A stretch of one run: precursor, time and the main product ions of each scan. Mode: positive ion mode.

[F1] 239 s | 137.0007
strong (>30%): 95.011 104.016 86.992 116.005 95.999
medium (5-30%): 86.005 77.985 95.981 99.005 110.998 76.995 100.002 104.112 87.922 118.105 118.946
weak (<5%): 108.905

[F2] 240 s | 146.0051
strong (>30%): 95.008
medium (5-30%): 104.013 77.991 95.994 134.919 88.913 76.996 105.015 86.989 108.962 135.939 114.916 138.932 116.008 88.966

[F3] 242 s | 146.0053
strong (>30%): 104.013 86.993 95.008
medium (5-30%): 88.879 125.009 116.002 95.995 108.966 76.997 77.988 86.004 72.936 118.994 88.967 134.919 87.906 125.983 93.949 135.920 90.951 118.922 107.051 70.959

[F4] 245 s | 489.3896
strong (>30%): 457.368
medium (5-30%): 458.372 121.102 329.247 119.086 149.095 169.101 135.118 161.132 147.115 303.228 261.183 145.104
weak (<5%): 127.112 159.079 105.069 93.072 149.127 95.085

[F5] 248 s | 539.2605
strong (>30%): 161.133 269.188 105.035 279.173 133.106 196.124
medium (5-30%): 172.085 93.070 171.115 211.108 222.108 157.119 147.111 298.191 194.116 236.158 297.186 181.091 251.175 103.041 119.085 209.136 293.106 109.102 96.085 459.382 159.117 73.065 195.116 83.049 197.132 221.106 129.070 230.252 329.199 256.174

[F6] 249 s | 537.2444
strong (>30%): 105.034 295.169 267.173 458.375
medium (5-30%): 313.180 109.101 211.114 119.085 143.085 199.074 236.174 95.085 95.049 239.137 183.120 171.112 477.230 175.076 217.086 161.100 189.090 257.121 197.095 105.068 195.118 313.148 209.132 173.094 198.097 245.157 459.373 296.176 235.162 197.131 187.110 146.110

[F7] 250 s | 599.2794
strong (>30%): 105.034 269.190 161.134 107.050 297.184 91.056 223.115 133.098 107.084 314.186
medium (5-30%): 195.116 285.178 279.170 143.085 119.083 160.086 268.180 329.179 151.069 213.130 169.096 315.190 123.084 296.173 159.080 196.119 211.110 97.065 70.075 108.090 218.112 541.275 106.031 240.127 171.115 296.147

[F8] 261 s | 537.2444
strong (>30%): 285.185 267.175
medium (5-30%): 105.033 313.181 83.048 187.110 295.168 213.126 209.132 249.164 251.182 201.126 157.099 177.126 149.096 158.107 161.095 119.084 211.146 211.113 143.085 286.187 225.127 173.134 159.118 195.119 171.117 355.191 175.108 133.101 173.096 121.102 187.075 237.121 135.116 171.079

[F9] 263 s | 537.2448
strong (>30%): 285.185 267.174
medium (5-30%): 201.129 83.048 145.101 295.171 286.184 149.095 268.177 105.031 173.096 187.109 133.105 195.117 213.129 239.140 211.114 313.181 159.068 183.114 208.122 277.156 211.152 249.166 257.152 143.085 177.124 135.114 135.079 251.177 137.100 167.105 95.048 97.103 240.187 270.164

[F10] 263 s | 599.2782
strong (>30%): 105.033 285.185 297.186 173.130 315.196 295.168 269.191 177.126 213.127 158.111 211.146 173.096 195.120
medium (5-30%): 175.109 221.126 391.223 225.127 119.083 185.128 161.098 541.281 215.131 131.087 267.173 279.173 187.112 174.137 191.108 202.108 142.078 209.131 95.087 188.113 145.100 133.069 235.119

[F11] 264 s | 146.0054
strong (>30%): 95.009 95.996 99.086 72.938 92.946 80.011 86.993
medium (5-30%): 89.951 85.993

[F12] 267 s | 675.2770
strong (>30%): 285.184 295.171
medium (5-30%): 267.175 313.185 105.034 187.111 213.129 79.020 286.188 314.189 201.129 83.049 217.084 477.228 159.080 225.161 249.162 175.114 327.204 207.120 250.168 145.099 268.173 243.178 257.152 189.124 373.205 189.092 255.140 407.219 157.101 159.116 223.143 198.101 121.093 239.141

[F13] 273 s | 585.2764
strong (>30%): 335.160 395.185
medium (5-30%): 525.264 396.184 336.167 353.173 145.100 313.180 526.263 213.092 171.123 412.187
weak (<5%): 191.108 201.048

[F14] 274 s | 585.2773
strong (>30%): 395.186 335.164 585.283
medium (5-30%): 396.187 336.166 525.262 213.090 145.099 353.183 201.051 157.099 313.174 412.196
weak (<5%): 413.186 526.272 119.087 167.085 308.175 147.116 117.069 395.114

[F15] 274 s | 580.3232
strong (>30%): 313.180 295.170
medium (5-30%): 267.171 211.112 145.101 105.068 193.100 121.062 123.083 194.107 314.186 225.128 195.116 159.081 220.124 175.076 208.120 277.158 131.080 161.061 183.111 237.123 129.066 159.115 201.098 155.089 171.080 257.121 91.052 133.061 183.080 107.082 249.161 207.113 182.107 157.097

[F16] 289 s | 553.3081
strong (>30%): 251.046 363.173 419.233 307.109 475.299
medium (5-30%): 252.050 364.177 308.114 420.235
weak (<5%): 175.014

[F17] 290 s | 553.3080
strong (>30%): 251.047 363.173 307.109 419.236 475.298
medium (5-30%): 420.241 252.050 79.023 364.177 308.109
weak (<5%): 225.042 147.114

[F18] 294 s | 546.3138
strong (>30%): 546.316
medium (5-30%): 240.233 388.234 381.201 86.098 425.209 465.195 245.186 224.051 537.811 416.248 401.211 264.121 175.026 388.733 291.769 389.233 201.120 384.112 482.221 489.781 244.062 389.735 379.221 424.229 241.055 537.342 379.193 295.118 306.239 226.083 536.244 409.210 495.199 228.047 399.187

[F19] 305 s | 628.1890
strong (>30%): 225.042 299.061 355.069 285.009 223.064
medium (5-30%): 371.099 91.056 167.054 73.046 359.032 356.070 226.041 300.059 281.052 283.029 286.010 429.087 372.098 227.038 149.044 297.082 373.085 224.063 303.016 445.119 357.063 207.032 266.999
weak (<5%): 301.061

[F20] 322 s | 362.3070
strong (>30%): 79.019 284.293
medium (5-30%): 266.273 180.985 196.901 270.882 272.879 303.114 298.882 259.114 142.926 165.077 304.113 175.054 154.944 246.896 97.091
weak (<5%): 199.130 236.880 316.886 135.080

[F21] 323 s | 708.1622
strong (>30%): 708.172
weak (<5%): 225.041 168.059 490.204 373.104 706.525 374.097 389.169 123.081 371.159 361.060 286.012 104.997 472.354 703.486 421.043 226.042 694.533 639.446 434.085 300.073 539.605 436.527 172.983 296.293 440.503 361.026 167.094 440.951 691.366 516.009 224.071 343.262 631.501 687.487 358.069

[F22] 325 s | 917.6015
strong (>30%): 163.112 527.301 471.237 415.173 219.176
medium (5-30%): 581.240 149.060 528.303 637.300 693.368 472.243 107.049 731.415 619.295 416.176 563.234 164.113 675.359 749.427 267.122 83.049 205.123 676.370 309.128 564.231 583.369 582.244 694.375
weak (<5%): 732.430 638.299 259.171 417.183 677.355

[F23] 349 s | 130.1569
strong (>30%): 130.158
medium (5-30%): 86.098 101.948
weak (<5%): 80.008

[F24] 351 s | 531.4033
strong (>30%): 531.397 105.000
medium (5-30%): 73.028 291.190 85.101 107.967 170.969 158.966 365.132 71.080 223.170 336.812 178.121
weak (<5%): 249.820 346.217 346.970 83.085 316.804 291.136 475.130 177.019 373.316 106.001 107.086 487.008 230.989 366.110 352.821 226.952 217.085 224.165 330.986 169.195 185.883 256.041 161.133

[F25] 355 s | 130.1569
strong (>30%): 130.159
medium (5-30%): 116.973 93.925 118.965 117.961

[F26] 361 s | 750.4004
strong (>30%): 709.385 710.388 711.384
medium (5-30%): 693.355 694.358 331.151
weak (<5%): 712.382

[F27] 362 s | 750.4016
strong (>30%): 709.382 710.386 711.381
medium (5-30%): 693.353 694.353 695.348
weak (<5%): 331.148 712.385

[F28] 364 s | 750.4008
strong (>30%): 709.384 710.387
medium (5-30%): 711.383 693.352
weak (<5%): 712.388 694.357 695.356

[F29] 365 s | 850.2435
strong (>30%): 355.070 299.061 285.010 359.031 371.103 223.064 225.041
medium (5-30%): 445.125 167.057 429.092 73.046 91.056 372.098 356.073 300.064 297.084 286.009 281.052 301.059 360.031 503.119 357.073 226.042 341.023 430.086 168.056 303.011 149.044 207.033 287.004 446.122 224.065 239.093 429.050 109.067 373.096

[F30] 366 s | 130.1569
strong (>30%): 130.159
medium (5-30%): 116.973
weak (<5%): 126.963

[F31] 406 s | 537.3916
strong (>30%): 537.399
medium (5-30%): 282.278
weak (<5%): 123.118 82.946 461.260 281.293 283.290 267.061 90.974 215.943 369.222 250.205 248.767 152.952 389.278 347.907 470.889 517.470 270.827 298.789 171.004 184.888 275.015 427.799 468.963 237.130 476.272 281.345 515.376 337.796 399.066 311.019 203.067 234.020 323.838 159.999

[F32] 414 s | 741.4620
strong (>30%): 663.452 495.264 607.390 439.202 551.328 383.139 664.457
medium (5-30%): 496.267 327.076 608.392 440.203 552.334 665.462 251.045
weak (<5%): 384.142 685.436 147.114

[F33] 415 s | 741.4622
strong (>30%): 663.461 495.270 439.206 607.397 551.333 383.143 664.465
medium (5-30%): 496.277 327.080 608.400 552.336 440.207 384.148 307.112
weak (<5%): 251.045 609.404 665.463

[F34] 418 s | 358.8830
strong (>30%): 298.883 153.956 270.888 288.896 156.945 122.940
medium (5-30%): 152.953 170.958 280.873 162.947 137.926 155.956 316.888 221.872 240.877 154.950 194.871 236.880 185.949 210.869 230.883 300.862 254.891 289.908 154.969 225.854 121.927 271.836 244.870 166.931 212.895 195.940 252.872 290.897 207.905 209.889

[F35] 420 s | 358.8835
strong (>30%): 298.881 270.886 288.895 170.961 153.958 152.950
medium (5-30%): 280.872 252.875 299.881 300.877 272.893 122.939 137.929 154.948 156.946 209.873 155.953 228.896 210.875 163.950 185.946 240.897 316.886 317.898 178.889 236.882 194.928
weak (<5%): 103.952 75.944 163.000 220.879 186.017 226.869 237.872 121.933 212.881

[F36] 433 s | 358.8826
strong (>30%): 298.878 152.949 288.893 153.957 280.868 270.882
medium (5-30%): 170.959 154.953 252.882 299.878 316.886 185.942 162.994 228.891 321.899 140.947 137.926 225.852 254.892 155.954 132.934 240.871 211.879 272.895 195.900 251.931 194.870 120.925 300.874 214.914 122.933 206.871 306.907 161.954 142.940 268.297

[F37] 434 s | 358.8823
strong (>30%): 270.882 298.875 152.949 153.958 288.891 122.938
medium (5-30%): 254.886 170.956 316.886 155.950 156.936 272.879 299.870 185.943 211.880 167.956 280.865 222.864 300.876 252.871 137.927 210.890 273.880 299.126 156.990 75.947 229.892 91.041 264.840 166.937 164.976 246.896 225.853 218.993 228.903 135.941

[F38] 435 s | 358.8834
strong (>30%): 298.882 153.958 288.896 270.887 170.961 152.951 280.870 137.926
medium (5-30%): 271.885 254.885 185.948 196.902 281.872 252.884 289.894 228.893 232.869 300.872 122.942 166.938 154.964 172.957 222.867 89.078 174.957 248.858 125.866 272.905 194.886 170.915 142.944 239.829 272.879 121.100 156.947 292.866

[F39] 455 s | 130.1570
strong (>30%): 130.159
medium (5-30%): 77.557

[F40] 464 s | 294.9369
strong (>30%): 158.963 90.975
medium (5-30%): 212.116 175.053 156.991 71.084 84.077 207.092 172.085

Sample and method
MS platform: Maxis II HD Bruker q-TOF
Sample: run type: standard
Study: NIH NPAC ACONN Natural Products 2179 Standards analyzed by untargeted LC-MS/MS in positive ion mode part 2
